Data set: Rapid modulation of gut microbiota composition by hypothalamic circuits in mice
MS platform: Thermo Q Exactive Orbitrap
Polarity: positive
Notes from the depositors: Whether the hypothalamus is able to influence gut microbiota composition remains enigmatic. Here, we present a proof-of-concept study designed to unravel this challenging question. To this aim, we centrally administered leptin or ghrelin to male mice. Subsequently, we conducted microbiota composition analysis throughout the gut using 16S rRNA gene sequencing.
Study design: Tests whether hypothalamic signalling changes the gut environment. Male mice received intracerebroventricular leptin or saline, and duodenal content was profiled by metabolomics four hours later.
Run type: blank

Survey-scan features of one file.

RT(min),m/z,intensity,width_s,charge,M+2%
21.24,60.081,2.2e5,26,-,-
21.29,83.041,8.1e4,22,-,-
21.29,121.059,1.0e4,26,-,-
21.34,82.053,4.2e4,26,-,-
21.34,81.065,3.4e4,32,-,-
21.34,198.978,1.3e4,45,-,-
21.34,135.067,1.1e4,83,-,-
21.40,313.928,1.2e4,42,-,-
21.40,243.927,1.2e4,16,-,-
21.45,74.060,3.7e5,19,-,-
21.45,94.053,3.2e5,71,-,-
21.45,60.081,2.2e5,16,-,-
21.45,209.138,1.9e4,74,-,-
21.45,115.095,1.5e4,238,-,-
21.45,119.090,1.3e4,83,-,-
21.50,84.057,3.8e5,38,-,-
21.50,95.063,3.2e4,80,-,-
21.50,72.044,2.0e4,125,-,-
21.50,234.956,1.7e4,70,-,-
21.50,104.037,1.7e4,55,-,-
21.50,85.084,1.5e4,51,-,-
21.50,233.913,1.5e4,119,-,-
21.50,322.902,1.4e4,22,-,-
21.56,67.042,2.0e5,19,-,-
21.61,193.143,1.4e4,35,-,-
21.66,138.055,2.9e4,109,-,-
21.66,184.933,1.5e4,32,-,-
21.72,61.029,1.3e5,67,-,-
21.72,83.040,1.2e5,35,-,-
21.72,81.042,8.8e4,29,-,-
21.72,208.133,1.4e4,26,-,-
21.72,477.310,1.3e4,26,-,-
21.77,167.922,3.4e4,135,-,-
21.77,144.077,1.9e4,80,-,-
21.77,211.946,1.4e4,77,-,-
21.77,171.113,1.3e4,55,-,-
21.77,103.058,1.0e4,22,-,-
21.82,124.089,1.7e4,45,-,-
21.82,83.043,1.4e4,19,-,-
21.82,172.914,1.3e4,32,-,-
21.88,74.060,3.9e5,22,-,-
21.88,84.044,2.8e4,22,-,-
21.88,130.123,2.5e4,26,-,-
21.88,124.097,2.0e4,74,-,-
21.88,138.953,1.6e4,45,-,-
21.88,179.118,1.4e4,48,-,-
21.88,108.081,1.4e4,22,-,-
21.88,166.097,1.2e4,32,-,-
21.93,84.057,3.6e5,55,-,-
21.93,60.081,2.6e5,32,-,-
21.93,168.123,1.9e5,572,-,-
21.93,69.045,1.5e5,19,-,-
21.93,83.041,1.3e5,42,-,-
21.93,147.984,6.4e4,321,-,-
21.93,223.962,4.3e4,97,-,-
21.93,103.087,4.1e4,659,-,-
21.93,83.069,2.8e4,45,-,-
21.93,140.093,2.5e4,370,-,-
21.93,108.057,2.0e4,61,-,-
21.93,106.951,1.9e4,386,-,-
21.93,253.897,1.7e4,58,-,-
21.93,81.053,1.6e4,39,-,-
21.93,144.175,1.5e4,122,-,-
21.93,153.011,1.5e4,35,-,-
21.93,304.175,1.4e4,103,-,-
21.93,224.083,1.4e4,257,-,-
21.93,251.956,1.4e4,16,-,-
21.93,112.061,1.3e4,51,-,-
21.93,244.190,1.1e4,29,-,-
21.93,180.067,1.1e4,26,-,-
21.93,210.170,1.0e4,22,-,-
21.98,79.021,6.7e4,498,-,-
21.98,95.063,3.1e4,45,-,-
21.98,89.107,3.0e4,39,-,-
21.98,232.912,1.7e4,119,-,-
21.98,196.017,1.5e4,29,-,-
21.98,91.029,1.5e4,35,-,-
21.98,180.894,1.3e4,39,-,-
21.98,170.129,1.3e4,64,-,-
21.98,107.070,1.2e4,109,-,-
21.98,154.086,1.1e4,29,-,-
21.98,150.128,1.1e4,19,-,-
21.98,123.100,1.0e4,16,-,-
22.04,67.042,2.2e5,26,-,-
22.04,133.105,1.1e4,16,-,-
22.04,183.982,9.5e3,19,-,-
22.09,218.981,1.5e4,42,-,-
22.09,114.055,1.5e4,55,-,-
22.09,64.018,1.3e4,26,-,-
22.09,160.097,1.1e4,29,-,-
22.14,72.044,1.8e4,318,-,-
22.14,134.071,1.7e4,366,-,-
22.14,386.862,1.4e4,16,-,-
22.14,169.126,1.2e4,23,-,-
22.20,338.874,1.0e4,23,-,-
22.25,124.076,6.8e4,614,-,-
22.25,115.123,1.7e4,29,-,-
22.25,85.084,1.1e4,16,-,-
22.25,171.138,1.0e4,39,-,-
22.31,60.081,2.3e5,13,1,-
22.31,96.044,1.6e5,636,-,-
22.31,158.096,1.6e5,662,1,-
22.31,124.100,8.1e4,276,-,-
22.31,81.064,3.9e4,186,-,-
22.31,181.899,3.7e4,129,-,-
22.31,252.900,2.2e4,100,-,-
22.31,164.967,2.1e4,148,-,-
22.31,209.052,2.1e4,257,-,-
22.31,148.935,2.0e4,132,-,-
22.31,345.231,1.7e4,48,-,-
22.31,199.990,1.6e4,19,-,-
22.31,83.075,1.6e4,23,-,-
22.31,158.912,1.6e4,141,-,-
22.31,101.073,1.4e4,141,-,-
22.31,183.896,1.4e4,48,-,-
22.31,170.092,1.3e4,45,-,-
22.31,219.944,1.3e4,39,-,-
22.31,208.133,1.2e4,48,-,-
22.31,176.113,9.8e3,67,-,-
22.36,79.029,4.2e5,196,-,-
22.36,74.060,4.0e5,58,-,-
22.36,94.053,3.4e5,39,-,-
22.36,66.034,2.0e5,225,-,-
22.36,134.063,1.4e5,84,-,-
22.36,61.029,1.4e5,39,-,-
22.36,82.053,4.3e4,48,-,-
22.36,190.126,3.6e4,547,-,-
22.36,158.118,3.3e4,463,-,-
22.36,172.133,3.1e4,83,-,-
22.36,144.138,3.0e4,64,-,-
22.36,136.076,2.4e4,225,-,-
22.36,266.877,2.4e4,116,-,-
22.36,123.971,2.0e4,145,-,-
22.36,216.020,2.0e4,106,-,-
22.36,215.125,2.0e4,42,-,-
22.36,174.082,1.9e4,222,-,-
22.36,329.933,1.9e4,45,-,-
22.36,249.898,1.8e4,135,-,-
22.36,156.102,1.8e4,549,-,-
22.36,328.904,1.8e4,106,-,-
22.36,80.993,1.8e4,196,-,-
22.36,328.915,1.8e4,32,-,-
22.36,284.953,1.6e4,74,-,-
22.36,243.899,1.6e4,58,-,-
22.36,147.977,1.5e4,93,-,-
22.36,223.884,1.4e4,109,-,-
22.36,144.066,1.1e4,32,-,-
22.36,192.138,1.1e4,29,-,-
22.41,152.071,4.3e4,472,-,-
22.41,140.107,3.3e4,318,-,-
22.41,260.931,2.7e4,109,-,-
22.41,96.922,2.5e4,157,-,-
22.41,137.107,1.7e4,39,-,-
22.41,143.118,1.7e4,155,-,-
22.41,169.977,1.6e4,141,-,-
22.41,156.113,1.6e4,228,-,-
22.41,168.025,1.6e4,68,-,-
22.41,433.283,1.6e4,48,-,-
22.41,234.956,1.4e4,26,-,-
22.41,184.933,1.4e4,58,-,-
22.41,244.190,1.3e4,35,-,-
22.41,133.079,1.2e4,51,-,-
22.41,283.174,1.1e4,22,-,-
22.52,130.109,4.2e4,276,-,-
22.52,144.977,1.7e4,32,-,-
22.52,378.873,1.7e4,113,-,-
22.52,225.015,1.2e4,19,-,-
22.52,252.973,1.0e4,16,-,-
22.57,83.081,1.4e5,64,-,-
22.57,82.053,4.2e4,26,-,-
22.57,95.063,3.5e4,55,-,-
22.57,191.928,2.8e4,148,-,-
22.57,240.096,2.0e4,338,-,-
22.57,158.922,1.9e4,113,-,-
22.57,224.892,1.8e4,125,-,-
22.57,175.993,1.7e4,29,-,-
22.57,135.079,1.6e4,132,-,-
22.57,300.997,1.5e4,90,-,-
22.57,156.077,1.2e4,13,-,-
22.57,131.118,1.2e4,35,-,-
22.57,117.074,1.2e4,19,-,-
22.57,64.030,1.2e4,29,-,-
22.63,84.057,3.6e5,45,-,-
22.63,61.029,1.3e5,42,-,-
22.63,213.160,1.8e4,125,-,-
22.63,152.082,1.8e4,100,-,-
22.63,183.985,1.7e4,96,-,-
22.63,240.144,1.7e4,167,-,-
22.63,304.894,1.6e4,74,-,-
22.63,89.060,1.6e4,132,-,-
22.63,74.114,1.5e4,382,-,-
22.63,299.913,1.3e4,22,-,-
22.63,118.123,1.3e4,93,-,-
22.63,124.097,1.3e4,138,-,-
22.68,69.045,1.6e5,74,-,-
22.68,83.040,1.1e5,58,-,-
22.68,136.062,5.9e4,80,-,-
22.68,148.097,3.6e4,395,-,-
22.68,134.966,3.3e4,122,-,-
22.68,152.100,1.7e4,222,-,-
22.68,218.981,1.6e4,58,-,-
22.68,222.112,1.6e4,29,-,-
22.68,108.081,1.4e4,45,-,-
22.68,77.091,1.4e4,26,-,-
22.68,184.073,1.3e4,61,-,-
22.68,222.149,1.3e4,55,-,-
22.68,67.037,1.3e4,64,-,-
22.68,251.956,1.2e4,64,-,-
22.68,210.170,1.2e4,35,-,-
22.68,250.922,1.2e4,45,-,-
22.68,90.094,1.2e4,48,-,-
22.73,188.128,2.7e4,64,-,-
22.73,335.880,2.1e4,87,-,-
22.73,190.979,1.7e4,52,-,-
22.73,259.915,1.4e4,35,-,-
22.73,91.042,1.4e4,52,-,-
22.73,243.899,1.4e4,42,-,-
22.73,338.874,1.3e4,39,-,-
22.73,138.953,1.2e4,64,-,-
22.73,189.052,1.1e4,32,-,-
22.73,95.036,1.0e4,23,-,-
22.79,65.026,1.5e4,61,-,-
22.79,106.032,1.3e4,45,-,-
22.84,240.944,3.7e4,145,-,-
22.84,198.978,1.9e4,42,-,-
22.84,124.059,1.6e4,122,-,-
22.84,477.309,1.6e4,32,-,-
22.84,185.127,1.6e4,19,-,-
22.84,217.965,1.6e4,122,-,-
22.84,146.092,1.5e4,58,-,-
22.84,62.060,1.5e4,142,-,-
22.84,369.930,1.4e4,26,-,-
22.84,212.095,1.3e4,26,-,-
22.84,187.126,1.3e4,22,-,-
22.84,345.231,1.0e4,16,-,-
23.00,133.086,1.2e4,26,-,-
23.05,180.894,1.3e4,45,-,-
23.05,182.009,1.1e4,36,-,-
23.05,85.084,9.7e3,16,-,-
23.11,243.941,4.1e4,116,-,-
23.11,82.053,3.7e4,26,-,-
23.11,108.057,2.5e4,58,-,-
23.11,100.079,1.9e4,58,-,-
23.11,144.988,1.8e4,19,-,-
23.11,234.956,1.2e4,16,-,-
23.22,192.944,3.5e5,135,-,-
23.22,123.941,2.8e5,64,-,-
23.22,208.918,1.3e5,135,-,-
23.22,165.925,1.1e5,138,-,-
23.22,227.925,3.5e4,125,-,-
23.22,362.899,3.2e4,103,-,-
23.22,144.976,2.2e4,132,-,-
23.22,172.914,1.8e4,45,-,-
23.22,164.930,1.7e4,125,-,-
23.22,150.128,1.3e4,26,-,-
23.22,393.297,1.3e4,29,-,-
23.22,141.111,1.1e4,35,-,-
23.22,328.904,1.1e4,23,-,-
23.22,137.983,1.1e4,19,-,-
23.22,337.877,9.5e3,23,-,-
23.27,141.113,4.3e5,90,-,-
23.27,67.042,3.3e5,42,-,-
23.27,277.922,1.1e5,116,-,-
23.27,61.040,9.4e4,700,-,-
23.27,250.903,6.2e4,116,-,-
23.27,293.896,6.0e4,113,-,-
23.27,233.971,3.0e4,26,-,-
23.27,183.975,2.4e4,103,-,-
23.27,311.913,2.1e4,23,-,-
23.27,216.159,2.0e4,440,-,-
23.27,351.854,1.9e4,19,-,-
23.27,190.020,1.9e4,125,-,-
23.27,391.283,1.4e4,39,-,-
23.27,180.102,1.4e4,186,-,-
23.27,153.033,1.2e4,109,-,-
23.27,124.089,1.2e4,16,-,-
23.27,196.017,1.1e4,23,-,-
23.32,125.939,2.5e4,132,-,-
23.32,174.938,2.4e4,119,-,-
23.32,156.065,1.8e4,151,-,-
23.32,64.018,1.6e4,32,-,-
23.32,152.036,1.1e4,26,-,-
23.43,83.081,1.3e5,16,-,-
23.43,85.076,4.6e4,23,-,-
23.43,238.027,1.9e4,64,-,-
23.43,169.126,1.8e4,151,-,-
23.43,345.231,1.6e4,32,-,-
23.43,115.123,1.6e4,55,-,-
23.43,192.138,1.3e4,51,-,-
23.43,328.915,1.1e4,29,-,-
23.48,83.058,3.8e5,81,-,-
23.48,84.057,3.6e5,48,-,-
23.48,61.029,1.3e5,23,-,-
23.48,81.042,9.3e4,35,-,-
23.48,100.072,2.6e4,218,-,-
23.48,228.232,2.2e4,138,-,-
23.48,64.014,2.1e4,122,-,-
23.48,105.039,2.0e4,29,-,-
23.48,277.974,1.3e4,29,-,-
23.54,143.958,8.3e4,13,-,-
23.54,97.040,7.2e4,1105,-,-
23.54,98.096,2.0e4,741,-,-
23.54,389.257,1.7e4,138,-,-
23.54,253.957,1.6e4,42,-,-
23.54,120.081,1.6e4,215,-,-
23.54,146.092,1.5e4,58,-,-
23.54,65.013,1.3e4,52,-,-
23.54,160.097,1.2e4,22,-,-
23.54,186.149,1.1e4,42,-,-
23.54,107.070,1.1e4,29,-,-
23.54,206.190,1.0e4,19,-,-
23.59,108.068,2.8e5,42,-,-
23.59,60.045,2.1e5,64,-,-
23.59,111.020,1.1e5,13,-,-
23.59,211.946,1.1e5,55,-,-
23.59,244.997,9.0e4,71,-,-
23.59,140.996,8.5e4,48,-,-
23.59,132.531,5.9e4,22,-,-
23.59,112.018,5.4e4,39,-,-
23.59,213.942,4.2e4,61,-,-
23.59,269.963,3.5e4,61,-,-
23.59,187.981,2.8e4,39,-,-
23.59,359.876,2.2e4,23,-,-
23.59,240.902,2.1e4,48,-,-
23.59,272.962,2.1e4,80,-,-
23.59,255.972,1.8e4,55,-,-
23.59,361.872,1.7e4,45,-,-
23.59,135.079,1.6e4,35,-,-
23.59,148.112,1.5e4,26,-,-
23.59,255.897,1.5e4,87,-,-
23.59,254.881,1.3e4,26,-,-
23.59,97.048,9.8e3,26,-,-
23.64,203.971,1.5e5,84,-,-
23.64,188.978,1.1e5,45,-,-
23.64,131.533,1.0e5,45,-,-
23.64,200.004,6.4e4,42,-,-
23.64,202.994,4.5e4,51,-,-
23.64,230.005,4.3e4,42,-,-
23.64,349.906,4.1e4,39,-,-
23.64,184.018,3.5e4,48,-,-
23.64,145.954,3.3e4,39,-,-
23.64,142.991,3.2e4,42,-,-
23.64,229.011,3.0e4,55,-,-
23.64,346.931,2.5e4,32,-,-
23.64,202.000,2.5e4,39,-,-
23.64,348.927,2.3e4,26,-,-
23.64,182.018,2.3e4,39,-,-
23.64,226.996,2.2e4,77,-,-
23.64,160.949,2.1e4,77,-,-
23.64,324.882,1.9e4,26,-,-
23.64,132.035,1.9e4,39,-,-
23.64,202.979,1.6e4,77,-,-
23.64,144.175,1.4e4,103,-,-
23.64,80.026,1.1e4,22,-,-
23.64,220.206,9.7e3,26,-,-
23.70,81.050,3.1e4,13,-,-
23.70,119.090,1.3e4,103,-,-
23.70,311.973,1.1e4,71,-,-
23.70,152.082,1.0e4,23,-,-
23.75,98.961,3.0e4,51,-,-
23.75,125.972,1.6e4,29,-,-
23.81,200.997,3.3e5,48,-,-
23.81,83.081,1.3e5,48,-,-
23.81,143.958,8.7e4,32,-,-
23.81,334.911,6.5e4,35,-,-
23.81,174.957,5.6e4,64,-,-
23.81,157.974,4.9e4,42,-,-
23.81,143.981,3.8e4,48,-,-
23.81,190.978,3.2e4,42,-,-
23.81,242.944,2.9e4,45,-,-
23.81,219.976,2.6e4,48,-,-
23.81,159.970,2.2e4,29,-,-
23.81,176.953,2.1e4,61,-,-
23.81,344.931,1.9e4,32,-,-
23.81,261.930,1.9e4,96,-,-
23.81,336.907,1.8e4,35,-,-
23.81,236.957,1.8e4,87,-,-
23.81,232.005,1.7e4,32,-,-
23.81,204.994,1.6e4,35,-,-
23.81,157.134,1.5e4,42,-,-
23.81,134.071,1.5e4,64,-,-
23.81,156.113,1.4e4,19,-,-
23.81,111.522,1.4e4,23,-,-
23.81,232.915,1.4e4,29,-,-
23.81,228.936,1.2e4,19,-,-
23.81,246.995,9.7e3,61,-,-
23.86,201.976,4.0e5,71,-,-
23.86,74.060,3.5e5,26,-,-
23.86,94.053,3.5e5,80,-,-
23.86,181.014,3.4e5,45,-,-
23.86,84.057,3.3e5,22,-,-
23.86,243.002,2.3e5,68,1,-
23.86,60.045,2.0e5,48,-,-
23.86,61.029,1.3e5,23,-,-
23.86,183.010,1.2e5,58,-,-
23.86,215.983,1.2e5,48,-,-
23.86,134.063,1.2e5,64,-,-
23.86,332.916,9.0e4,32,-,-
23.86,182.022,8.7e4,45,-,-
23.86,217.979,6.4e4,64,-,-
